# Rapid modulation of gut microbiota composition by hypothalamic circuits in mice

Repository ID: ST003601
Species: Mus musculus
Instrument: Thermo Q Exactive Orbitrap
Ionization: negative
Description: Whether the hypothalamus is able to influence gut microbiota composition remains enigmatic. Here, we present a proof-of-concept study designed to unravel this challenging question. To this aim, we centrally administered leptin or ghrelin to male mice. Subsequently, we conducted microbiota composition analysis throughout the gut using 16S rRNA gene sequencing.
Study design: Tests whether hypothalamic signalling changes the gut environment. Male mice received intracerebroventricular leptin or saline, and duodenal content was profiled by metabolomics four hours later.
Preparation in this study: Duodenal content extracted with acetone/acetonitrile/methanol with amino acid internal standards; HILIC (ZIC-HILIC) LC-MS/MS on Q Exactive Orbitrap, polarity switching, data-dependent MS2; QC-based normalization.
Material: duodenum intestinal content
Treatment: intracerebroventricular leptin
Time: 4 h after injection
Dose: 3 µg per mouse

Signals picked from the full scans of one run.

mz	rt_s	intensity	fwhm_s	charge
303.2329	633	2.0e5	61	1
430.2310	633	1.7e5	9	-
144.0136	633	1.6e5	41	-
329.1830	633	1.6e5	29	-
190.0552	633	1.5e5	57	-
346.1622	633	1.4e5	16	-
218.1038	633	1.4e5	35	-
187.0985	633	1.1e5	54	-
387.1884	633	9.0e4	16	-
327.2330	633	8.5e4	67	-
222.0270	633	8.4e4	70	-
125.0369	633	7.8e4	16	-
140.0366	633	7.2e4	80	-
187.0732	633	6.9e4	86	-
375.2754	633	6.2e4	89	-
132.0314	633	5.9e4	19	-
350.1384	633	5.7e4	13	-
126.0210	633	5.5e4	64	-
174.0240	633	5.3e4	29	-
112.0417	633	5.2e4	19	-
145.0631	633	4.9e4	44	-
151.0272	637	4.4e5	99	-
244.1304	637	3.8e5	13	-
258.1457	637	3.5e5	9	-
230.1150	637	3.2e5	16	-
277.0864	637	2.2e5	13	-
513.2681	637	1.4e5	13	-
189.0414	637	7.8e4	29	-
131.0726	637	6.1e4	142	-
118.0061	637	5.9e4	87	-
423.2751	637	5.4e4	76	-
172.0262	640	4.5e5	13	-
154.0157	640	4.0e5	32	-
197.0674	640	3.3e5	57	-
158.0832	640	3.1e5	35	-
116.0367	640	2.8e5	57	-
199.0385	640	1.8e5	25	-
178.0519	640	1.6e5	38	-
218.0310	640	1.2e5	41	-
224.1297	640	1.1e5	32	-
188.0761	640	9.1e4	70	-
290.0647	640	8.4e4	19	-
131.0474	640	8.4e4	70	-
91.0275	643	3.9e5	45	-
203.1042	643	2.3e5	16	-
128.9699	643	1.9e5	16	-
202.8928	643	1.9e5	16	-
202.0364	643	1.6e5	41	-
128.9205	643	1.5e5	13	-
227.0777	643	1.0e5	61	-
372.8122	643	1.0e5	13	-
204.0671	643	9.4e4	61	-
156.0312	643	5.6e4	67	-
286.8533	646	3.6e5	16	-
128.9528	646	2.6e5	16	-
370.8147	646	1.4e5	13	-
132.9630	646	1.3e5	13	-
185.0938	646	1.2e5	22	-
280.9081	646	1.1e5	19	-
173.0576	646	9.1e4	54	-
550.7631	649	7.2e5	13	-
632.7290	649	6.1e5	13	-
300.8781	649	2.4e5	13	-
172.9866	649	1.8e5	16	-
288.8508	649	1.6e5	13	-
142.9764	649	1.1e5	16	-
196.9475	649	9.7e4	29	-
84.9697	649	9.3e4	16	-
132.0137	649	8.3e4	51	-
237.0618	649	7.3e4	76	-
538.7363	649	7.3e4	13	-
188.0937	649	4.5e4	29	-
91.0281	652	3.6e5	16	-
128.9689	652	1.8e5	13	-
248.0776	652	1.5e5	67	-
131.0919	652	1.1e5	51	-
192.0674	652	7.8e4	67	-
197.9406	656	3.3e5	10	-
137.1057	656	1.4e5	22	-
159.0311	656	5.7e4	86	-
191.9956	659	3.5e5	13	-
68.9958	662	2.8e5	29	-
401.1302	662	1.7e5	10	-
138.0209	662	8.6e4	131	-
130.0522	665	4.8e5	19	-
196.0734	665	3.6e5	13	-
341.1092	665	2.9e5	13	-
142.9829	665	7.4e4	19	-
165.0317	665	4.0e4	29	-
149.0465	669	6.9e5	16	-
140.9873	669	6.1e5	29	-
128.9343	669	5.9e5	16	-
345.1781	669	4.8e5	13	-
122.0593	669	4.2e5	10	-
90.9815	669	4.0e5	29	-
218.9640	669	3.6e5	16	-
172.9587	669	3.4e5	13	-
514.2838	669	3.4e5	13	1
191.0205	669	2.8e5	16	-
119.0493	669	2.5e5	10	-
232.9317	669	2.4e5	16	-
187.9425	669	2.3e5	10	-
375.1883	669	2.2e5	19	-
77.0287	669	1.9e5	10	-
98.9499	669	1.8e5	22	-
312.1563	669	1.6e5	19	-
177.0349	669	1.6e5	13	-
386.2045	669	1.6e5	13	-
203.9372	669	1.4e5	16	-
229.9374	669	1.3e5	13	-
359.1938	669	1.1e5	16	-
130.9311	669	1.1e5	10	-
82.9547	669	1.1e5	26	-
402.1998	669	9.9e4	10	-
432.2099	669	8.5e4	22	-
84.0096	669	7.6e4	22	-
286.1409	669	6.9e4	26	-
157.0377	669	6.2e4	54	-
126.0210	669	6.2e4	22	-
139.0048	669	5.8e4	26	-
237.0884	672	6.7e5	13	-
320.0922	672	3.5e5	10	-
68.9958	672	3.5e5	19	-
256.0497	672	3.5e5	13	-
416.2152	672	2.2e5	16	-
302.0469	672	2.1e5	13	-
215.1404	672	1.8e5	16	-
302.1357	672	1.5e5	13	-
165.0416	672	1.3e5	32	-
169.0516	672	1.2e5	16	-
182.9974	672	1.0e5	25	-
686.1434	672	1.0e5	13	-
372.1891	672	9.5e4	19	-
72.9933	672	9.1e4	16	-
144.9929	672	8.6e4	26	-
131.0724	672	7.8e4	35	-
159.0675	672	6.2e4	22	-
443.2260	672	6.0e4	19	-
233.9304	672	5.4e4	22	-
155.0475	672	5.0e4	25	-
127.0412	672	3.8e4	16	-
63.9926	672	3.4e4	22	-
214.0242	675	4.3e5	13	-
243.1714	675	5.7e4	28	-
178.0731	675	4.5e4	25	-
403.3065	675	4.2e4	19	-
89.0444	678	5.6e5	13	-
90.9815	678	3.7e5	9	-
166.0399	678	3.3e5	13	-
469.2417	678	8.1e4	13	-
162.0783	678	3.4e4	22	-
115.0050	681	5.5e5	25	-
242.0548	681	3.0e5	13	-
173.0940	681	2.8e5	16	-
230.1150	681	2.7e5	19	-
146.9397	681	6.6e4	19	-
296.9813	681	5.3e4	22	-
245.9843	684	6.7e5	13	-
78.9594	684	6.0e5	13	-
187.1096	684	4.3e5	32	-
156.9918	684	3.6e5	13	-
86.0001	684	3.4e5	19	-
221.0606	684	2.6e5	9	-
71.0139	684	2.2e5	35	-
190.9293	684	1.7e5	41	-
254.9817	684	1.7e5	9	-
273.0200	684	1.7e5	35	-
361.1731	684	1.5e5	13	-
66.0097	684	1.1e5	38	-
388.1842	684	1.0e5	22	-
178.9781	684	7.8e4	29	-
467.3014	684	7.0e4	26	-
429.2105	684	5.0e4	19	-
83.0256	688	1.4e5	29	-
182.9982	688	1.3e5	16	-
171.0785	688	1.2e5	42	-
337.0778	688	1.1e5	22	-
229.0063	688	7.8e4	25	-
150.0407	688	5.0e4	19	-
173.0828	688	4.4e4	19	-
178.9737	691	3.4e5	19	-
90.9809	691	3.2e5	45	-
201.1251	691	3.2e5	29	-
154.0587	691	2.7e5	35	-
114.0573	691	2.2e5	54	-
229.1560	691	1.7e5	22	-
142.0520	691	1.6e5	32	-
137.0367	691	1.2e5	54	-
124.0416	691	1.0e5	96	-
174.0999	691	9.8e4	41	-
267.0985	691	9.4e4	16	-
91.0223	691	8.5e4	29	-
163.0411	691	6.0e4	25	-
112.9805	694	3.9e5	26	-
112.9544	694	3.5e5	22	-
112.9950	694	2.0e5	22	-
91.0144	694	1.6e5	22	-
112.9780	694	1.3e5	16	-
91.9909	694	1.3e5	92	-
246.9601	694	9.7e4	22	-
